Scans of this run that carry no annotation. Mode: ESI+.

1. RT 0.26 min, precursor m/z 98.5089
77.996 (8), 86.004 (5), 87.000 (100), 87.041 (2), 87.072 (3), 88.003 (3), 88.945 (2), 95.006 (5), 96.006 (81), 97.005 (4)

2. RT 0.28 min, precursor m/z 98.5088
86.002 (7), 87.000 (100), 90.945 (4), 96.006 (78), 97.007 (2)

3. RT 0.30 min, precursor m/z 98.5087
76.998 (3), 77.994 (14), 86.001 (3), 87.000 (100), 88.003 (3), 90.942 (9), 95.013 (3), 96.006 (92), 97.005 (13)

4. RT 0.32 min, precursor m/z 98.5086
78.019 (2), 86.004 (10), 87.000 (100), 87.072 (2), 90.944 (4), 91.941 (2), 95.009 (6), 96.005 (65)

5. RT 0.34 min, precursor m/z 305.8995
166.949 (12), 179.887 (11), 197.891 (13), 215.899 (11), 220.869 (12), 226.892 (18), 235.991 (12), 258.860 (15), 263.039 (14), 264.874 (16), 281.054 (31), 282.044 (15), 282.884 (100), 283.886 (14)

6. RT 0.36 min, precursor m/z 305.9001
179.892 (15), 197.890 (27), 208.882 (65), 215.904 (23), 224.897 (18), 226.895 (100), 227.891 (21), 236.881 (13), 252.892 (14), 254.888 (28), 264.879 (23), 281.052 (29), 282.885 (60), 284.881 (18)

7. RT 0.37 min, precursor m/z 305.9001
113.963 (9), 185.997 (10), 196.958 (18), 208.881 (23), 211.948 (10), 226.899 (23), 236.003 (11), 236.870 (14), 253.883 (19), 264.875 (23), 281.054 (20), 281.896 (12), 282.883 (100), 283.877 (14)

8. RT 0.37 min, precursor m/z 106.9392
88.909 (4), 88.927 (16), 89.931 (8), 90.944 (12), 94.009 (6), 95.008 (7), 106.940 (100)

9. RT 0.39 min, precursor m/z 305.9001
178.943 (16), 190.874 (18), 196.965 (14), 197.888 (14), 215.910 (22), 226.902 (33), 235.997 (15), 254.885 (12), 264.876 (15), 264.905 (15), 280.901 (15), 281.047 (30), 281.874 (20), 282.882 (100)

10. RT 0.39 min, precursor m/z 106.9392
88.929 (31), 90.950 (7), 94.005 (7), 95.008 (9), 106.941 (100)

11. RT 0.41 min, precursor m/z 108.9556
86.003 (9), 87.001 (100), 90.943 (15), 96.006 (71), 99.009 (4), 105.010 (3), 106.009 (3)

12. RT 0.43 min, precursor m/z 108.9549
77.996 (11), 78.062 (3), 82.993 (3), 86.004 (3), 87.000 (100), 87.083 (2), 90.944 (4), 95.006 (2), 95.018 (3), 96.006 (65), 97.013 (2), 98.008 (7), 99.010 (3), 105.010 (10)

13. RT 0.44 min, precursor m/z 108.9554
77.997 (4), 81.957 (3), 86.003 (14), 87.000 (100), 90.930 (2), 90.944 (3), 95.008 (9), 95.898 (2), 96.006 (76), 99.011 (6), 99.942 (2), 105.011 (9), 107.019 (3)

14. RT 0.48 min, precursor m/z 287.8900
192.922 (12), 193.858 (12), 208.881 (13), 226.895 (100), 232.858 (10), 240.928 (13), 254.891 (11), 261.872 (12), 264.913 (16), 265.076 (13), 276.903 (12), 282.866 (11), 282.886 (16), 283.871 (10)

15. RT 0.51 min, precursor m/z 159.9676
90.944 (9), 97.963 (6), 100.937 (9), 106.939 (9), 108.956 (15), 113.961 (22), 131.970 (17), 132.000 (6), 133.952 (6), 141.955 (31), 142.965 (7), 148.975 (22), 150.954 (6), 159.968 (100)

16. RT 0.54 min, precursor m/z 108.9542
86.002 (22), 86.999 (100), 89.938 (6), 90.942 (4), 96.006 (82), 96.911 (5), 98.009 (6), 99.012 (8)

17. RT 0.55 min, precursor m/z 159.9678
90.948 (13), 100.940 (11), 106.939 (10), 107.954 (11), 113.943 (13), 113.966 (12), 115.975 (14), 118.939 (10), 131.974 (28), 136.950 (13), 141.955 (15), 148.966 (16), 155.968 (13), 159.969 (100)

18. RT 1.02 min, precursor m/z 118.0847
116.960 (5), 118.082 (100)

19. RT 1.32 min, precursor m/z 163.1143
93.035 (65), 119.043 (91), 127.983 (91), 128.046 (97), 137.054 (100), 146.961 (35), 148.038 (53), 148.095 (35), 163.113 (53)

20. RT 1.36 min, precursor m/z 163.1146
93.062 (25), 119.044 (61), 137.055 (100), 139.987 (45), 141.005 (45), 147.031 (43), 149.049 (76), 151.063 (65), 153.036 (63), 163.114 (24)

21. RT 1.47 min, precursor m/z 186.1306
81.015 (8), 127.090 (32), 146.959 (8), 149.042 (8), 159.967 (5), 162.025 (12), 163.114 (100), 163.908 (8), 177.039 (9), 179.023 (9), 181.125 (25), 181.199 (6), 181.934 (10), 182.115 (8)

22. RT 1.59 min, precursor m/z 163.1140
84.953 (94), 128.050 (91), 131.008 (89), 140.058 (77), 145.104 (91), 149.015 (60), 150.910 (31), 151.064 (100)

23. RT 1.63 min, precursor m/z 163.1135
112.970 (82), 128.049 (97), 137.055 (79), 139.989 (56), 140.048 (28), 142.027 (100), 149.061 (82), 150.971 (38), 151.065 (77), 160.065 (95)

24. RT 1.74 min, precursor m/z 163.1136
79.018 (35), 128.039 (31), 131.055 (21), 137.053 (100), 140.062 (36), 140.145 (16), 149.012 (22), 159.207 (24), 163.113 (48)

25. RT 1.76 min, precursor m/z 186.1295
75.019 (7), 79.020 (13), 105.034 (6), 127.098 (11), 145.106 (16), 162.007 (11), 163.114 (100), 164.128 (9), 165.013 (9), 165.050 (8), 181.038 (8), 181.123 (20), 182.121 (8), 186.131 (20)

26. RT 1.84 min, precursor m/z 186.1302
75.021 (44), 76.019 (8), 79.014 (7), 92.940 (7), 125.057 (8), 145.107 (24), 146.961 (20), 163.115 (100), 163.942 (14), 164.101 (8), 175.058 (8), 181.120 (42), 182.131 (7), 186.131 (28)

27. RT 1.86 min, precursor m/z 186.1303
75.022 (10), 89.037 (20), 103.050 (10), 107.050 (9), 123.947 (11), 127.090 (24), 128.947 (9), 147.955 (12), 163.112 (100), 164.120 (14), 177.086 (13), 179.948 (9), 181.125 (28), 186.129 (17)

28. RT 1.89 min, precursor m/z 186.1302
84.951 (6), 95.000 (7), 125.962 (5), 127.086 (6), 133.029 (6), 145.099 (8), 153.086 (6), 163.029 (7), 163.113 (100), 169.123 (6), 171.996 (7), 181.125 (14), 181.951 (10), 186.133 (18)

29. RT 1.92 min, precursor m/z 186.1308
75.023 (6), 85.040 (5), 95.016 (5), 107.050 (6), 122.068 (5), 127.084 (6), 146.961 (5), 147.058 (5), 163.087 (5), 163.113 (100), 165.113 (6), 181.124 (18), 181.951 (6), 186.133 (27)

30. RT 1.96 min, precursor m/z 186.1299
84.956 (12), 107.055 (16), 118.930 (8), 127.091 (7), 128.953 (13), 133.949 (9), 145.104 (23), 153.955 (7), 161.935 (8), 163.113 (100), 163.944 (9), 181.044 (7), 181.123 (55), 186.131 (21)

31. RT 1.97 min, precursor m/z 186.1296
81.065 (7), 102.970 (7), 107.049 (6), 113.026 (7), 127.093 (8), 141.960 (8), 144.991 (7), 145.101 (12), 153.954 (8), 162.998 (7), 163.114 (100), 181.122 (50), 181.949 (21), 182.106 (8)

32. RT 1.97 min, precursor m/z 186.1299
75.014 (9), 77.005 (7), 89.037 (8), 93.035 (7), 121.070 (7), 131.016 (9), 144.086 (7), 144.995 (7), 145.099 (12), 163.114 (100), 164.118 (14), 181.124 (35), 181.952 (12), 186.131 (19)

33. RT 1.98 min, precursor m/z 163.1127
126.038 (35), 127.092 (39), 137.052 (32), 137.138 (32), 140.058 (100), 141.060 (26), 143.882 (33), 149.066 (33), 160.067 (49), 163.116 (85)

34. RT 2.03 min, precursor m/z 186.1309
93.032 (7), 132.944 (7), 135.065 (7), 141.937 (10), 145.104 (17), 146.961 (7), 154.939 (7), 160.968 (7), 162.098 (8), 163.113 (100), 164.061 (12), 165.032 (11), 175.225 (9), 181.127 (40)

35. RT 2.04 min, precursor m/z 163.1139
84.991 (39), 117.970 (38), 137.054 (29), 145.099 (54), 149.063 (91), 150.973 (20), 152.987 (55), 163.113 (100)

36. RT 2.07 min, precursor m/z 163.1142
77.004 (23), 84.956 (23), 107.047 (20), 119.042 (30), 121.065 (27), 134.978 (22), 137.053 (28), 139.981 (18), 142.901 (18), 145.013 (23), 145.101 (18), 149.062 (100), 150.075 (21), 163.115 (77)

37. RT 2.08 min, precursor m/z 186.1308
75.026 (11), 121.063 (6), 127.097 (14), 131.984 (10), 132.099 (10), 145.083 (10), 145.103 (21), 154.961 (5), 162.117 (11), 163.078 (7), 163.115 (100), 167.024 (7), 181.123 (24), 182.127 (8)

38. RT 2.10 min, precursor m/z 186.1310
107.052 (8), 118.932 (6), 121.066 (5), 127.090 (10), 143.092 (5), 145.101 (22), 162.007 (5), 163.113 (100), 164.118 (9), 169.954 (6), 181.127 (21), 181.945 (7), 182.125 (10), 186.129 (9)

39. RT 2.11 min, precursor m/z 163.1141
93.029 (32), 100.983 (38), 109.031 (33), 116.027 (32), 129.017 (36), 133.984 (39), 134.972 (29), 137.054 (44), 140.056 (100), 148.876 (24), 149.061 (58), 151.198 (40), 160.069 (23), 163.117 (84)

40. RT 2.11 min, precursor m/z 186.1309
79.018 (8), 89.040 (8), 92.944 (11), 99.060 (8), 102.039 (10), 127.090 (6), 144.037 (10), 145.102 (12), 146.109 (10), 161.945 (8), 163.115 (100), 164.118 (21), 181.125 (25), 186.131 (6)

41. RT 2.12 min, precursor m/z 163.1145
84.957 (17), 89.056 (18), 109.017 (44), 117.025 (22), 128.047 (64), 137.055 (100), 138.986 (15), 140.057 (19), 145.104 (33), 146.028 (29), 149.066 (36), 151.065 (27), 152.987 (15), 163.112 (19)

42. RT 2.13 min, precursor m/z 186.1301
75.022 (8), 79.015 (8), 83.079 (9), 84.956 (9), 93.035 (10), 121.954 (9), 127.103 (10), 139.050 (8), 145.106 (20), 155.107 (10), 163.113 (100), 164.121 (9), 181.127 (30), 186.128 (21)

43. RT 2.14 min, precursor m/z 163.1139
93.017 (19), 113.008 (21), 117.069 (21), 119.030 (22), 120.016 (19), 127.095 (22), 137.053 (32), 140.057 (50), 145.069 (17), 149.062 (100), 151.040 (20), 151.064 (21), 160.071 (50), 163.113 (51)

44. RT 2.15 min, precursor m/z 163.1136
76.996 (28), 102.949 (15), 117.032 (21), 118.020 (26), 126.025 (21), 127.074 (22), 134.982 (12), 137.056 (72), 140.061 (59), 145.104 (41), 148.040 (21), 149.063 (100), 160.064 (22), 163.110 (53)

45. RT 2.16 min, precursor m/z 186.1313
75.020 (11), 76.998 (7), 84.952 (10), 93.028 (8), 127.092 (12), 145.104 (36), 146.958 (7), 163.115 (100), 163.944 (8), 181.125 (29), 181.945 (6), 182.134 (8), 182.949 (10), 186.131 (25)

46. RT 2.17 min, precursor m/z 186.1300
85.106 (11), 107.050 (17), 125.135 (11), 127.089 (23), 128.093 (11), 145.101 (33), 146.102 (14), 153.953 (8), 162.829 (7), 163.113 (100), 164.076 (12), 164.111 (31), 165.116 (8), 181.124 (48)

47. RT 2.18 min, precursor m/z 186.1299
79.011 (7), 115.058 (6), 127.093 (7), 145.099 (15), 146.108 (7), 158.021 (8), 159.973 (6), 163.003 (11), 163.113 (100), 164.119 (19), 165.054 (7), 174.069 (8), 181.130 (19), 186.130 (7)

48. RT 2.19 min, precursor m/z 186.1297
75.012 (11), 86.056 (7), 93.034 (8), 127.112 (8), 145.103 (9), 147.093 (7), 149.013 (7), 163.113 (100), 164.120 (25), 169.006 (14), 180.009 (8), 181.124 (32), 182.126 (15), 186.128 (37)

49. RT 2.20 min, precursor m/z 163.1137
93.034 (22), 102.011 (21), 109.017 (19), 117.067 (19), 128.047 (20), 137.055 (100), 138.055 (22), 139.833 (20), 149.062 (45), 149.088 (16), 151.063 (21), 154.995 (18), 160.071 (48), 163.111 (14)

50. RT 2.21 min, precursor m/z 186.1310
93.031 (4), 108.052 (7), 113.963 (4), 127.088 (4), 127.108 (5), 128.091 (5), 145.104 (6), 156.063 (5), 159.966 (7), 162.011 (4), 163.115 (100), 164.113 (15), 167.121 (5), 181.123 (17)

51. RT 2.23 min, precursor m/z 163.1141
79.016 (38), 106.036 (38), 122.048 (38), 128.047 (27), 134.981 (65), 137.049 (41), 138.985 (42), 140.059 (38), 145.063 (32), 149.058 (35), 149.080 (42), 151.076 (65), 160.051 (32), 163.113 (100)

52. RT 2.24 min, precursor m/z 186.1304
89.039 (9), 107.050 (6), 121.065 (10), 125.060 (6), 127.090 (17), 141.956 (6), 145.100 (12), 145.932 (6), 163.115 (100), 163.948 (7), 164.116 (14), 177.971 (5), 181.124 (26), 186.130 (38)

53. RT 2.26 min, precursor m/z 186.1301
75.022 (15), 83.080 (8), 90.938 (6), 107.048 (11), 107.083 (7), 127.093 (12), 145.101 (12), 161.092 (11), 163.113 (100), 164.114 (8), 166.972 (7), 168.138 (7), 181.128 (59), 186.133 (13)

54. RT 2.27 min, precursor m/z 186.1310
79.017 (15), 84.958 (5), 93.033 (14), 121.099 (7), 127.096 (9), 141.961 (5), 145.103 (14), 162.003 (12), 163.114 (100), 163.942 (6), 164.113 (8), 181.124 (27), 181.944 (15), 186.130 (21)

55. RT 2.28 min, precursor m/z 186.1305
76.022 (5), 93.030 (4), 127.089 (12), 143.998 (4), 144.957 (4), 145.104 (22), 146.105 (5), 150.995 (6), 161.078 (5), 162.101 (5), 163.115 (100), 164.118 (10), 181.015 (6), 181.125 (51)

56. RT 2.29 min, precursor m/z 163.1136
101.033 (41), 107.044 (21), 107.070 (32), 128.047 (53), 134.974 (23), 137.053 (100), 139.982 (17), 140.054 (31), 146.055 (17), 146.110 (38), 151.064 (69), 153.990 (22), 156.039 (17), 160.069 (41)

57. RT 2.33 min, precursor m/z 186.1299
75.024 (8), 76.999 (15), 83.080 (6), 93.030 (10), 95.018 (8), 107.057 (7), 112.072 (8), 127.090 (19), 148.947 (6), 161.994 (6), 163.113 (100), 164.118 (9), 181.124 (38), 186.131 (21)

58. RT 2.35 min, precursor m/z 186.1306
75.017 (9), 87.021 (7), 95.013 (11), 99.060 (7), 127.093 (8), 128.947 (10), 139.078 (7), 143.093 (9), 145.100 (7), 163.113 (100), 164.117 (11), 181.123 (51), 182.119 (8), 186.130 (18)

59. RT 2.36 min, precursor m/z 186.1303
75.022 (8), 84.955 (12), 95.011 (13), 105.939 (6), 107.048 (11), 130.968 (6), 145.103 (13), 146.104 (6), 153.960 (5), 163.114 (100), 164.117 (14), 181.125 (46), 182.134 (6), 186.128 (10)

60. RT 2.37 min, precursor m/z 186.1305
93.030 (6), 94.032 (7), 103.941 (6), 111.112 (6), 143.051 (9), 145.098 (14), 146.107 (8), 150.023 (5), 162.004 (7), 163.113 (100), 164.117 (18), 167.001 (6), 181.124 (30), 186.130 (14)

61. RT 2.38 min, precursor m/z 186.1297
75.020 (12), 77.002 (11), 80.992 (6), 107.050 (7), 127.089 (18), 141.948 (7), 145.101 (33), 148.949 (7), 153.090 (6), 163.115 (100), 164.118 (12), 165.048 (6), 181.124 (93), 186.130 (51)

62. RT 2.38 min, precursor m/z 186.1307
79.017 (12), 84.956 (7), 93.031 (16), 127.091 (7), 145.103 (21), 145.177 (7), 146.965 (8), 163.115 (100), 164.112 (18), 181.126 (42), 181.942 (11), 182.954 (7), 183.125 (8), 186.130 (40)

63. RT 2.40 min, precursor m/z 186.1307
83.084 (7), 107.050 (8), 125.985 (6), 127.092 (9), 145.102 (16), 146.961 (7), 156.057 (9), 162.825 (8), 163.054 (11), 163.113 (100), 165.114 (12), 177.012 (7), 181.126 (44), 186.130 (15)

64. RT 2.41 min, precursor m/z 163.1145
85.096 (29), 101.086 (45), 116.029 (51), 116.967 (65), 128.050 (53), 136.913 (33), 137.057 (62), 138.051 (100), 139.978 (29), 148.987 (29), 149.061 (65), 150.964 (42), 151.071 (87)

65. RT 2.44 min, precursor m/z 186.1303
75.021 (18), 89.043 (8), 124.112 (6), 127.092 (38), 141.957 (7), 143.081 (8), 143.994 (8), 145.105 (18), 145.928 (8), 161.103 (8), 163.115 (100), 164.049 (7), 181.124 (60), 186.133 (23)

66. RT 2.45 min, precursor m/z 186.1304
75.023 (8), 93.034 (6), 95.032 (4), 117.049 (6), 127.089 (23), 145.104 (20), 153.049 (5), 163.114 (100), 164.111 (5), 164.138 (6), 181.122 (38), 182.076 (9), 183.120 (8), 186.133 (20)

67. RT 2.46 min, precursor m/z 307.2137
137.009 (13), 153.001 (15), 155.021 (12), 157.009 (9), 167.015 (9), 171.012 (34), 179.050 (14), 186.983 (12), 212.998 (9), 223.120 (47), 243.101 (11), 290.286 (9), 305.196 (9), 307.215 (100)

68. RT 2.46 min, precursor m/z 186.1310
75.023 (8), 93.032 (8), 112.008 (6), 119.040 (4), 121.063 (5), 127.089 (9), 143.994 (6), 145.102 (38), 163.052 (6), 163.113 (100), 164.057 (4), 164.114 (7), 181.124 (25), 186.135 (26)

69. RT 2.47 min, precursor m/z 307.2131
137.001 (23), 144.986 (11), 153.002 (20), 155.017 (24), 171.015 (35), 223.127 (55), 239.116 (22), 263.086 (10), 268.996 (11), 282.851 (14), 283.093 (10), 289.204 (20), 295.024 (11), 307.212 (100)

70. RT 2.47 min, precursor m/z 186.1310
75.022 (12), 83.972 (10), 127.092 (17), 128.094 (9), 135.100 (9), 145.080 (9), 145.103 (44), 161.097 (10), 163.113 (100), 164.114 (13), 165.120 (9), 181.125 (59), 182.130 (9), 186.128 (40)

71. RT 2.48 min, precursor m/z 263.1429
116.003 (8), 131.993 (7), 137.998 (8), 158.050 (11), 174.997 (9), 188.100 (8), 190.087 (11), 191.092 (18), 193.093 (11), 199.094 (13), 200.099 (100), 231.061 (7), 253.128 (7), 263.144 (18)

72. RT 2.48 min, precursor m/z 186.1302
79.000 (5), 79.017 (6), 93.031 (7), 119.006 (6), 127.090 (26), 143.982 (6), 145.104 (14), 151.091 (6), 156.060 (6), 161.100 (6), 163.116 (100), 164.120 (14), 165.049 (7), 181.124 (25)

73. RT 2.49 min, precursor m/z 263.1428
136.952 (15), 157.002 (14), 158.052 (12), 164.111 (15), 165.110 (12), 190.086 (15), 191.091 (72), 191.238 (14), 199.049 (13), 200.098 (100), 229.085 (10), 254.920 (17), 259.100 (12), 263.143 (24)

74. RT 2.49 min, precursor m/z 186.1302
75.027 (11), 84.946 (9), 89.038 (8), 107.051 (15), 127.090 (13), 135.082 (8), 145.103 (33), 159.973 (9), 162.975 (7), 163.112 (100), 167.055 (8), 181.126 (53), 183.129 (11), 186.128 (43)

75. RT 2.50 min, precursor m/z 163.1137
77.997 (39), 98.007 (39), 98.984 (35), 107.013 (47), 128.049 (76), 134.978 (64), 137.055 (100), 140.067 (65), 142.043 (41), 149.064 (32), 150.065 (59), 151.070 (65), 151.185 (45), 160.051 (34)

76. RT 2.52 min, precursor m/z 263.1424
107.002 (14), 116.980 (15), 116.997 (12), 124.001 (31), 158.009 (12), 158.045 (12), 172.991 (16), 179.023 (12), 199.097 (23), 200.096 (100), 201.099 (16), 238.946 (12), 241.091 (13), 255.099 (23)

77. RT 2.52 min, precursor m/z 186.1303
75.021 (15), 107.048 (6), 127.090 (25), 135.084 (7), 145.103 (16), 146.102 (6), 161.098 (6), 163.113 (100), 164.120 (7), 165.119 (9), 175.027 (6), 181.122 (47), 181.950 (11), 186.129 (27)

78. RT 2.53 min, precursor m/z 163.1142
79.014 (27), 95.008 (31), 127.074 (54), 130.046 (27), 132.823 (46), 132.969 (26), 135.081 (25), 137.055 (67), 145.081 (15), 149.060 (63), 151.067 (58), 152.980 (21), 160.052 (55), 163.113 (100)

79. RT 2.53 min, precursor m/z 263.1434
150.966 (7), 161.999 (8), 167.053 (9), 172.995 (20), 189.103 (7), 191.092 (17), 200.098 (100), 201.098 (16), 209.107 (9), 227.138 (7), 241.089 (17), 245.902 (8), 247.084 (6), 253.139 (7)

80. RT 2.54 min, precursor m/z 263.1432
98.995 (10), 116.001 (12), 125.004 (9), 149.046 (15), 158.051 (17), 159.046 (10), 172.999 (17), 188.055 (19), 190.095 (9), 191.099 (31), 191.776 (12), 197.951 (11), 200.099 (100), 263.146 (33)

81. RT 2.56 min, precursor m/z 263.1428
116.004 (13), 125.002 (8), 145.993 (8), 158.049 (27), 162.993 (8), 191.093 (8), 200.099 (100), 201.098 (8), 208.973 (8), 210.099 (9), 237.080 (13), 241.094 (11), 256.098 (8), 263.144 (25)

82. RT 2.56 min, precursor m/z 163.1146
75.023 (26), 94.072 (32), 95.005 (40), 100.973 (48), 109.100 (44), 126.055 (28), 128.048 (35), 137.060 (34), 138.053 (33), 140.058 (37), 142.822 (50), 151.065 (26), 160.072 (100), 163.114 (72)

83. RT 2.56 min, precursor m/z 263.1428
124.989 (13), 146.005 (11), 149.042 (13), 149.157 (10), 156.994 (17), 158.060 (15), 172.992 (20), 187.016 (12), 188.054 (10), 200.099 (100), 219.049 (11), 241.089 (17), 252.064 (10), 263.145 (48)

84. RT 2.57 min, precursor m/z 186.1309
75.023 (8), 89.037 (5), 93.033 (14), 107.046 (12), 127.059 (5), 127.092 (18), 145.104 (21), 152.072 (7), 162.100 (5), 163.116 (100), 164.116 (9), 181.125 (42), 181.950 (8), 186.133 (10)

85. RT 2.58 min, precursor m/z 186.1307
79.016 (5), 107.046 (6), 117.006 (4), 123.986 (5), 127.088 (8), 133.028 (5), 144.991 (5), 145.103 (14), 163.115 (100), 164.118 (14), 169.121 (4), 181.126 (38), 181.951 (4), 186.131 (18)

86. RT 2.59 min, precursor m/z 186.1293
75.022 (8), 79.018 (11), 93.043 (3), 125.988 (3), 127.092 (16), 128.092 (6), 145.101 (5), 156.054 (4), 162.005 (3), 163.083 (4), 163.113 (100), 164.117 (7), 169.028 (4), 181.126 (27)

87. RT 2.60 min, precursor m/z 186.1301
93.034 (16), 97.044 (6), 99.059 (10), 125.062 (5), 127.092 (18), 127.958 (5), 128.935 (5), 134.993 (7), 142.988 (5), 145.100 (17), 163.112 (100), 164.115 (12), 181.123 (35), 186.131 (12)

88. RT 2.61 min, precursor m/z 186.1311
75.022 (6), 77.000 (3), 107.056 (4), 126.967 (3), 127.086 (3), 145.105 (13), 146.107 (3), 163.115 (100), 164.117 (8), 165.014 (3), 165.114 (12), 181.124 (31), 182.126 (4), 186.130 (18)

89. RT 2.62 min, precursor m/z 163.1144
85.998 (26), 90.973 (26), 95.015 (21), 102.015 (29), 107.050 (24), 127.003 (27), 128.049 (60), 137.054 (64), 139.983 (25), 145.060 (24), 149.060 (44), 151.067 (56), 160.067 (27), 163.114 (100)

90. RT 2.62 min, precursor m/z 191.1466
79.019 (17), 80.026 (13), 89.037 (22), 106.993 (10), 120.035 (14), 125.007 (11), 155.996 (12), 163.116 (20), 166.961 (11), 167.039 (32), 167.060 (21), 167.978 (22), 169.010 (12), 191.145 (100)

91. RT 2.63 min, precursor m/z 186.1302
75.022 (5), 79.016 (4), 83.970 (4), 85.043 (4), 127.094 (9), 145.096 (7), 145.108 (7), 146.991 (5), 155.072 (5), 163.114 (100), 164.117 (9), 165.118 (4), 181.125 (31), 186.130 (38)

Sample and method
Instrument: maXis 4G
Run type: blank
Dataset: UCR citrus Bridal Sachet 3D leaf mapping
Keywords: citrus, orange, HLB, greening, leaf
MassIVE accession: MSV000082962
